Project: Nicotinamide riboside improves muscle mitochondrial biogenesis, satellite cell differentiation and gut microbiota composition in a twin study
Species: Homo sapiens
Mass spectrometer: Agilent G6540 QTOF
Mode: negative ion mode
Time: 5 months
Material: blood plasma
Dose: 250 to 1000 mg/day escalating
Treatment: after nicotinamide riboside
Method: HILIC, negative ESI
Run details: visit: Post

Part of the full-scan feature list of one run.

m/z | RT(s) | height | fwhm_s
84.009 | 317 | 2.2e3 | 15
144.992 | 317 | 2.7e3 | 18
112.986 | 318 | 5.6e4 | 20
244.987 | 318 | 2.2e3 | 34
264.993 | 318 | 1.7e3 | 22
89.024 | 318 | 6.2e3 | 15
215.033 | 319 | 2.0e4 | 18
325.056 | 319 | 1.6e3 | 15
293.050 | 320 | 3.6e4 | 18
113.025 | 320 | 2.6e3 | 15
268.987 | 320 | 1.5e3 | 13
179.056 | 320 | 3.7e4 | 15
217.030 | 320 | 7.1e3 | 18
68.996 | 320 | 5.2e3 | 38
162.983 | 320 | 2.2e3 | 21
59.014 | 320 | 1.7e3 | 12
130.993 | 320 | 1.4e3 | 22
71.014 | 321 | 2.0e3 | 12
350.996 | 321 | 1.4e3 | 18
119.035 | 321 | 5.0e3 | 16
161.046 | 322 | 4.8e3 | 13
275.059 | 322 | 1.5e3 | 14
324.992 | 323 | 1.5e3 | 18
180.059 | 324 | 3.5e3 | 12
374.993 | 324 | 1.3e3 | 13
216.037 | 324 | 1.6e3 | 17
264.073 | 326 | 2.8e3 | 13
143.035 | 326 | 1.8e3 | 13
294.986 | 326 | 1.6e3 | 26
390.999 | 326 | 1.4e3 | 30
226.996 | 326 | 1.3e3 | 17
225.062 | 326 | 2.0e4 | 14
366.109 | 326 | 1.9e3 | 13
113.989 | 326 | 1.5e3 | 17
358.998 | 326 | 1.5e3 | 12
101.024 | 327 | 1.4e3 | 14
259.000 | 327 | 1.4e3 | 20
326.991 | 328 | 1.7e3 | 69
124.008 | 331 | 4.5e3 | 3
316.949 | 338 | 1.6e3 | 2
180.973 | 338 | 1.6e3 | 6
244.986 | 341 | 1.4e3 | 7
391.000 | 348 | 1.4e3 | 13
118.051 | 356 | 4.3e3 | 3
259.091 | 356 | 1.6e3 | 2
186.038 | 356 | 1.5e3 | 2
350.992 | 358 | 1.3e3 | 31
170.991 | 363 | 2.0e3 | 13
145.062 | 376 | 3.9e4 | 3
213.049 | 376 | 2.7e3 | 4
381.099 | 376 | 1.5e3 | 4
313.113 | 376 | 4.6e3 | 3
432.060 | 376 | 1.6e3 | 2
127.051 | 376 | 1.4e3 | 2
366.990 | 382 | 1.5e3 | 9
1036.015 | 384 | 2.1e3 | 7
343.995 | 384 | 3.0e4 | 10
691.011 | 384 | 6.8e3 | 8
1037.019 | 384 | 4.1e3 | 7
1035.014 | 384 | 1.6e3 | 7
231.932 | 385 | 3.7e3 | 24
690.005 | 385 | 3.6e3 | 7
342.000 | 385 | 2.2e3 | 9
689.006 | 385 | 2.0e3 | 11
1059.002 | 386 | 2.0e3 | 12
187.942 | 386 | 1.3e3 | 17
138.985 | 387 | 3.4e3 | 11
366.987 | 389 | 1.7e3 | 13
712.995 | 390 | 2.5e3 | 15
174.089 | 390 | 1.7e3 | 2
144.992 | 398 | 1.4e3 | 18
215.068 | 402 | 1.6e3 | 3
268.986 | 403 | 1.3e3 | 9
154.062 | 417 | 5.9e3 | 4
264.993 | 417 | 1.7e3 | 17
294.987 | 423 | 1.4e3 | 17
173.104 | 427 | 2.5e3 | 4
354.994 | 450 | 1.4e3 | 6
352.996 | 451 | 1.9e3 | 2
158.979 | 453 | 1.8e3 | 6
347.003 | 460 | 2.5e3 | 6
348.997 | 460 | 1.4e3 | 4
194.928 | 475 | 2.3e4 | 3
96.960 | 475 | 8.8e3 | 3
196.926 | 475 | 2.3e3 | 2
216.910 | 475 | 1.8e3 | 4
264.993 | 478 | 1.3e3 | 9
304.914 | 486 | 3.8e3 | 6
434.872 | 486 | 2.6e3 | 6
538.829 | 486 | 1.6e3 | 5
174.956 | 487 | 4.1e3 | 8
276.994 | 502 | 1.4e3 | 33
308.998 | 518 | 1.6e3 | 10
440.994 | 526 | 1.3e3 | 17
264.992 | 532 | 1.4e3 | 40
276.993 | 533 | 1.3e3 | 12
294.984 | 614 | 1.3e3 | 39
276.993 | 620 | 1.4e3 | 27
102.976 | 627 | 1.4e3 | 31
244.987 | 631 | 1.9e3 | 37
